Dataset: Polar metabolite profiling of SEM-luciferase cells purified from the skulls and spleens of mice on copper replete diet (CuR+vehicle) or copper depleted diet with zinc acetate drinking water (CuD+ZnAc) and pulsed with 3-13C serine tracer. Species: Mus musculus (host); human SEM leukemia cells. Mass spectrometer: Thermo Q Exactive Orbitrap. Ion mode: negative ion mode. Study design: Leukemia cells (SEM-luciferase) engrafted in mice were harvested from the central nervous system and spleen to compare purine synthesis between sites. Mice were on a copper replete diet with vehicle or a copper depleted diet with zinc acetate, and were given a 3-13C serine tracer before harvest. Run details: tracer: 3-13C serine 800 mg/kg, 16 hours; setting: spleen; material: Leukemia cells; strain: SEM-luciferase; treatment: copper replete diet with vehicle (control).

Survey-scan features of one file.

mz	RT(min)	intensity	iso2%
311.063	10.45	3.2e5	-
306.052	10.45	2.5e5	-
474.976	10.45	2.2e5	-
667.025	10.45	2.2e5	-
291.036	10.45	1.6e5	-
341.110	10.45	1.5e5	-
174.948	10.45	1.4e5	-
95.014	10.45	1.4e5	-
519.192	10.47	2.8e5	-
297.244	10.47	2.1e5	-
215.057	10.47	1.5e5	-
91.030	10.47	1.1e5	-
140.012	10.49	2.0e6	-
112.988	10.49	1.2e6	-
282.021	10.49	1.2e6	-
279.053	10.49	7.2e5	-
380.037	10.49	3.0e5	-
603.992	10.49	2.4e5	-
172.986	10.49	2.1e5	-
148.994	10.49	1.6e5	-
277.145	10.49	1.6e5	-
206.164	10.49	1.6e5	-
161.027	10.49	1.5e5	-
104.036	10.49	1.3e5	-
406.033	10.51	1.2e6	-
175.017	10.51	4.1e5	-
175.035	10.51	3.0e5	-
298.157	10.51	2.3e5	-
244.971	10.51	2.1e5	-
547.223	10.51	1.9e5	-
210.983	10.51	1.9e5	-
139.023	10.51	1.8e5	-
121.041	10.51	1.2e5	-
91.718	10.51	1.1e5	-
72.009	10.51	1.1e5	-
154.003	10.53	3.9e5	-
368.010	10.53	2.7e5	-
335.044	10.53	1.7e5	-
367.488	10.55	1.7e5	-
289.116	10.55	1.3e5	-
163.062	10.55	1.1e5	-
261.949	10.57	1.4e6	13
528.960	10.57	1.0e6	-
197.978	10.57	9.0e5	-
378.038	10.57	5.7e5	-
304.983	10.57	4.1e5	-
735.990	10.57	3.3e5	-
313.165	10.57	2.1e5	-
154.051	10.57	1.4e5	-
546.971	10.57	1.3e5	-
493.066	10.57	1.1e5	-
184.062	10.57	9.6e4	-
379.034	10.59	1.9e6	-
243.015	10.59	7.9e5	-
139.004	10.59	2.7e5	-
440.999	10.59	2.0e5	-
395.029	10.59	1.8e5	-
182.976	10.59	1.6e5	-
516.974	10.59	1.4e5	-
380.065	10.59	1.4e5	-
425.040	10.61	1.9e6	-
112.988	10.61	1.1e6	-
264.474	10.61	5.7e5	-
549.940	10.61	2.0e5	-
167.035	10.61	1.2e5	-
530.961	10.61	9.7e4	-
402.996	10.63	2.4e6	-
197.984	10.63	2.0e6	-
362.052	10.63	5.5e5	-
198.005	10.63	4.7e5	-
153.990	10.63	4.4e5	-
175.017	10.63	3.3e5	-
570.965	10.63	2.9e5	-
392.905	10.63	2.6e5	-
545.969	10.63	2.2e5	-
521.060	10.63	2.0e5	-
215.020	10.63	1.9e5	-
445.064	10.63	1.9e5	-
233.155	10.63	1.6e5	-
95.014	10.63	1.6e5	-
291.009	10.63	1.5e5	-
146.025	10.63	1.4e5	-
366.971	10.63	1.4e5	-
587.980	10.63	1.2e5	-
197.978	10.64	9.7e5	-
175.036	10.64	5.8e5	-
284.979	10.64	3.5e5	-
229.036	10.64	2.5e5	-
135.051	10.64	2.0e5	-
143.035	10.64	1.5e5	-
111.995	10.64	1.3e5	-
424.978	10.64	1.3e5	-
150.020	10.64	1.2e5	-
427.028	10.66	9.5e5	-
241.013	10.66	5.3e5	-
164.029	10.66	3.9e5	-
424.043	10.66	3.8e5	-
159.067	10.66	1.8e5	-
177.005	10.66	1.6e5	-
362.994	10.66	1.5e5	-
181.026	10.66	1.2e5	-
309.047	10.68	1.3e6	-
346.057	10.68	1.1e6	-
390.038	10.68	9.9e5	-
529.957	10.68	4.9e5	-
383.048	10.68	3.8e5	-
323.030	10.68	2.6e5	-
143.072	10.68	2.3e5	-
297.244	10.68	1.5e5	-
237.077	10.68	1.4e5	-
203.020	10.68	1.4e5	-
171.988	10.68	1.3e5	-
568.984	10.68	1.3e5	-
75.009	10.70	2.6e6	-
117.020	10.70	2.0e6	-
171.103	10.70	1.9e5	-
198.064	10.70	1.9e5	-
157.087	10.70	1.8e5	-
197.914	10.70	1.6e5	-
135.073	10.70	1.6e5	-
108.046	10.70	1.4e5	-
125.036	10.70	1.3e5	-
131.024	10.70	1.1e5	-
363.039	10.72	2.2e6	-
132.031	10.72	1.2e6	-
372.005	10.72	6.8e5	-
91.022	10.72	2.3e5	-
106.023	10.72	2.1e5	-
352.974	10.72	2.1e5	-
130.999	10.72	2.0e5	-
408.061	10.72	1.8e5	-
154.948	10.72	1.8e5	-
112.004	10.72	1.6e5	-
116.007	10.72	1.5e5	-
211.025	10.72	1.2e5	-
341.197	10.72	1.1e5	-
110.025	10.74	1.4e6	-
175.036	10.74	9.9e5	-
261.967	10.74	7.4e5	-
353.053	10.74	4.1e5	-
208.986	10.74	2.0e5	-
586.994	10.74	1.5e5	-
150.002	10.74	1.4e5	-
221.155	10.74	1.3e5	-
96.985	10.74	1.2e5	-
480.984	10.74	1.2e5	-
461.059	10.76	7.9e5	-
362.043	10.76	5.8e5	-
267.036	10.76	4.4e5	-
198.061	10.76	2.5e5	-
224.057	10.76	1.4e5	-
393.038	10.76	1.4e5	-
157.051	10.76	1.3e5	-
178.051	10.76	1.2e5	-
200.998	10.76	1.2e5	-
197.980	10.78	9.2e5	-
263.041	10.78	3.2e5	-
221.031	10.78	1.8e5	-
116.960	10.78	1.4e5	-
100.012	10.78	1.1e5	-
347.061	10.80	2.5e5	-
259.023	10.80	1.8e5	-
142.015	10.80	1.3e5	-
127.040	10.80	1.3e5	-
299.042	10.82	4.7e5	-
375.039	10.82	3.6e5	-
465.090	10.82	2.5e5	-
570.999	10.82	2.2e5	-
405.069	10.82	1.4e5	-
148.994	10.82	1.3e5	-
451.075	10.84	5.6e5	-
281.052	10.84	2.4e5	-
403.053	10.84	1.0e5	-
367.053	10.86	2.8e6	-
341.074	10.86	2.2e6	-
357.048	10.86	3.9e5	-
396.971	10.86	3.6e5	-
385.064	10.86	3.6e5	-
377.074	10.86	2.2e5	-
232.041	10.86	1.7e5	-
160.026	10.86	1.6e5	-
108.046	10.86	1.4e5	-
154.048	10.86	1.3e5	-
347.043	10.86	1.1e5	-
91.030	10.86	1.1e5	-
139.999	10.86	1.1e5	-
139.023	10.86	1.1e5	-
243.180	10.86	1.1e5	-
415.053	10.86	1.0e5	-
135.025	10.88	2.7e5	-
395.085	10.88	1.6e5	-
206.031	10.88	1.5e5	-
113.036	10.88	1.5e5	-
275.042	10.90	9.3e5	-
578.962	10.90	4.1e5	-
175.032	10.90	3.2e5	-
293.016	10.90	2.2e5	-
183.030	10.90	1.8e5	-
128.010	10.90	1.6e5	-
193.015	10.90	1.3e5	-
